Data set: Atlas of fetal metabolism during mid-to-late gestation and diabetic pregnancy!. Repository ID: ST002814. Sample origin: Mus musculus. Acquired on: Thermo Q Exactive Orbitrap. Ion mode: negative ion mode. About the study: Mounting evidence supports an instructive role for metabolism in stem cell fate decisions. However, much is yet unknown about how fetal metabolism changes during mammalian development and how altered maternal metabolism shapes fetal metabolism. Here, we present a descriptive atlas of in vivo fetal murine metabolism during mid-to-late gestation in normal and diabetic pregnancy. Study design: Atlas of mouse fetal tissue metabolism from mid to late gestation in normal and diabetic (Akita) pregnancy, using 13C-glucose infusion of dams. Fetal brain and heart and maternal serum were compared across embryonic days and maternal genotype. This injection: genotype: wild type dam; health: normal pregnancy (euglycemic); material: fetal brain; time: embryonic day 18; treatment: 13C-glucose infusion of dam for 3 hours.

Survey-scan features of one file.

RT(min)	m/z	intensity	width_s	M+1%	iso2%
4.72	202.1062	6.7e4	38	-	-
4.72	148.0494	6.5e4	10	-	-
4.72	301.9980	5.1e4	38	-	-
4.72	130.0749	2.1e4	16	-	-
4.72	189.0859	2.1e4	29	-	-
4.72	447.2058	2.0e4	38	-	-
4.72	152.0132	1.8e4	22	-	-
4.72	184.0958	1.7e4	32	-	-
4.72	136.0052	1.6e4	25	-	-
4.72	390.1310	1.4e4	16	-	-
4.78	156.0109	1.6e5	29	-	-
4.78	144.9732	5.2e4	281	-	-
4.78	158.0176	5.0e4	25	-	-
4.78	130.0801	4.8e4	38	-	-
4.78	127.0491	3.3e4	25	-	-
4.78	190.0803	2.4e4	16	-	-
4.78	284.0800	2.2e4	13	-	-
4.78	388.1330	2.1e4	19	-	-
4.78	139.0492	2.0e4	22	-	-
4.78	325.1111	1.9e4	19	-	-
4.78	96.9828	1.8e4	250	-	-
4.78	234.0961	1.5e4	19	-	-
4.78	197.9556	1.3e4	67	-	-
4.78	177.0384	1.0e4	19	-	-
4.83	195.0421	1.5e5	28	14	-
4.83	253.0478	1.1e5	29	-	-
4.83	194.9036	1.0e5	19	-	-
4.83	392.1099	7.0e4	16	-	-
4.83	390.1124	6.2e4	19	-	-
4.83	342.1199	4.0e4	16	-	-
4.83	198.0524	3.5e4	28	-	-
4.83	148.0354	3.3e4	19	-	-
4.83	250.0659	2.9e4	19	-	-
4.83	115.9187	2.8e4	13	-	-
4.83	359.1289	2.8e4	19	-	-
4.83	232.0239	2.7e4	19	-	-
4.83	233.0191	2.5e4	19	-	-
4.83	231.0211	2.4e4	19	-	-
4.83	283.1310	2.4e4	29	-	-
4.83	317.0759	2.0e4	28	-	-
4.83	296.0710	1.8e4	16	-	-
4.83	139.0127	1.7e4	19	-	-
4.83	287.1224	1.5e4	28	-	-
4.83	200.0010	1.3e4	70	-	-
4.83	185.0546	1.2e4	35	-	-
4.83	96.9907	1.2e4	22	-	-
4.88	150.0373	1.5e5	22	-	-
4.88	322.0061	1.4e5	22	-	-
4.88	116.0332	1.4e5	32	-	-
4.88	126.0175	1.2e5	29	-	-
4.88	188.0340	7.5e4	25	-	-
4.88	319.0739	4.8e4	19	-	-
4.88	100.0384	3.8e4	29	-	-
4.88	148.0601	3.2e4	19	-	-
4.88	168.0256	3.0e4	25	-	-
4.88	104.0333	3.0e4	28	-	-
4.88	337.0850	3.0e4	22	-	-
4.88	357.1310	2.4e4	25	-	-
4.88	244.0295	2.3e4	19	-	-
4.88	343.0605	2.1e4	48	-	-
4.88	384.1494	2.0e4	16	-	-
4.88	266.0872	1.8e4	22	-	-
4.88	143.0103	1.3e4	105	-	-
4.88	240.0443	1.1e4	13	-	-
4.93	320.0083	8.6e4	22	-	-
4.93	74.0229	7.6e4	28	-	-
4.93	126.9029	3.9e4	22	-	-
4.93	148.0215	3.7e4	22	-	-
4.93	289.0530	3.2e4	32	-	-
4.93	140.9841	3.0e4	76	-	-
4.93	182.0104	3.0e4	19	-	-
4.93	478.1570	2.9e4	32	-	-
4.93	134.0259	2.4e4	16	-	-
4.93	203.0889	1.8e4	22	-	-
4.93	117.0729	1.7e4	16	-	-
4.93	293.0965	1.7e4	13	-	-
4.93	324.0027	1.5e4	13	-	-
4.93	127.0380	1.4e4	64	-	-
4.93	138.9853	1.4e4	73	-	-
4.93	154.0600	1.4e4	28	-	-
4.93	322.0574	1.3e4	22	-	-
4.93	229.0696	1.2e4	44	-	-
4.93	100.0020	1.1e4	60	-	-
4.99	203.0652	1.5e5	28	11	8
4.99	210.0419	5.4e4	32	-	-
4.99	369.0575	4.2e4	16	-	-
4.99	175.9999	3.3e4	25	-	-
4.99	209.0217	2.5e4	25	-	-
4.99	216.0968	2.3e4	41	-	-
4.99	268.0684	1.8e4	31	-	-
4.99	240.1413	1.7e4	259	-	-
4.99	124.9933	1.6e4	13	-	-
4.99	270.0812	1.3e4	22	-	-
4.99	185.1161	1.2e4	32	-	-
5.04	320.1588	9.4e4	19	-	-
5.04	182.9533	7.0e4	67	-	-
5.04	124.9739	3.8e4	16	-	-
5.04	203.0487	3.1e4	22	-	-
5.04	124.9842	3.0e4	13	-	-
5.04	377.0448	2.9e4	19	-	-
5.04	315.0364	2.7e4	13	-	-
5.04	203.0903	2.6e4	22	-	-
5.04	184.9503	2.5e4	51	-	-
5.04	374.1120	2.1e4	19	-	-
5.04	393.0680	1.9e4	19	-	-
5.04	182.0548	1.8e4	22	-	-
5.04	415.0724	1.5e4	19	-	-
5.04	493.1411	1.4e4	13	-	-
5.09	230.1011	1.3e5	25	14	-
5.09	298.9540	1.3e5	19	-	-
5.09	192.0310	7.9e4	48	-	-
5.09	429.1502	6.8e4	22	-	-
5.09	265.0549	6.7e4	29	-	-
5.09	336.0764	5.5e4	22	-	-
5.09	315.0002	5.2e4	22	-	-
5.09	180.0315	3.7e4	22	-	-
5.09	241.0363	3.6e4	25	-	-
5.09	299.0054	3.6e4	22	-	-
5.09	436.1488	3.4e4	22	-	-
5.09	392.1229	3.3e4	29	-	-
5.09	146.9711	3.1e4	22	-	-
5.09	404.1641	2.9e4	38	-	-
5.09	407.1688	2.9e4	19	-	-
5.09	125.9887	2.6e4	19	-	-
5.09	185.0195	2.6e4	19	-	-
5.09	116.0484	2.4e4	29	-	-
5.09	351.0611	2.4e4	13	-	-
5.09	350.1065	2.1e4	22	-	-
5.09	168.0391	1.9e4	22	-	-
5.09	158.0438	1.8e4	45	-	-
5.09	206.0752	1.8e4	16	-	-
5.09	129.0111	1.5e4	41	-	-
5.09	114.9341	1.1e4	44	-	-
5.09	264.1583	1.0e4	51	-	-
5.15	338.0702	9.5e4	16	-	-
5.15	155.0439	7.5e4	25	-	-
5.15	225.0532	7.1e4	41	-	-
5.15	122.9736	5.0e4	76	-	-
5.15	264.0856	4.9e4	25	-	-
5.15	320.0595	3.1e4	25	-	-
5.15	340.0673	2.1e4	38	-	-
5.15	293.1121	1.9e4	28	-	-
5.15	125.0057	1.9e4	19	-	-
5.15	346.0783	1.9e4	13	-	-
5.15	261.1474	1.8e4	276	-	-
5.15	451.1324	1.7e4	13	-	-
5.15	367.1147	1.7e4	32	-	-
5.15	204.0778	1.6e4	19	-	-
5.15	113.0336	1.6e4	51	-	-
5.15	340.1271	1.5e4	13	-	-
5.15	186.9633	1.5e4	48	-	-
5.15	316.0316	1.5e4	16	-	-
5.15	112.9972	1.2e4	41	-	-
5.20	136.0382	1.7e5	28	-	-
5.20	317.0156	1.3e5	22	-	-
5.20	372.9997	7.6e4	22	-	-
5.20	259.1278	5.9e4	28	-	-
5.20	389.0459	5.5e4	22	-	-
5.20	154.0486	4.3e4	28	-	-
5.20	191.0067	3.6e4	54	-	-
5.20	242.0413	3.3e4	25	-	-
5.20	303.0090	2.8e4	25	-	-
5.20	390.0773	2.7e4	25	-	-
5.20	331.0261	1.5e4	25	-	-
5.20	176.0308	1.4e4	19	-	-
5.25	221.0173	7.5e4	29	-	-
5.25	410.1221	5.5e4	29	-	-
5.25	121.0486	4.0e4	25	-	-
5.25	191.0355	3.3e4	16	-	-
5.25	157.0233	3.0e4	35	-	-
5.25	381.0642	2.3e4	25	-	-
5.25	199.0047	2.2e4	29	-	-
5.25	228.0854	1.9e4	25	-	-
5.25	399.0788	1.8e4	16	-	-
5.25	373.0510	1.8e4	22	-	-
5.25	457.1526	1.6e4	25	-	-
5.25	182.8961	1.6e4	25	-	-
5.25	388.0780	1.5e4	16	-	-
5.25	380.9856	1.4e4	16	-	-
5.25	265.0073	1.4e4	13	-	-
5.25	225.0322	1.3e4	25	-	-
5.25	421.1650	1.2e4	35	-	-
5.25	76.0102	1.1e4	19	-	-
5.30	372.9675	1.5e5	64	13	-
5.30	371.9714	3.9e4	45	-	-
5.30	129.0119	3.5e4	16	-	-
5.30	295.9924	1.7e4	54	-	-
5.30	261.0099	1.4e4	19	-	-
5.30	160.0229	1.3e4	48	-	-
5.36	212.9993	6.7e4	35	-	-
5.36	184.9665	4.5e4	22	-	-
5.36	364.9818	3.4e4	61	-	-
5.36	159.0274	3.3e4	35	-	-
5.36	391.0293	3.0e4	22	-	-
5.36	217.0137	2.6e4	35	-	-
5.36	414.1221	2.3e4	45	-	-
5.36	252.9919	2.2e4	29	-	-
5.36	405.0251	1.7e4	13	-	-
5.36	190.0696	1.4e4	25	-	-
5.36	129.0238	1.3e4	26	-	-
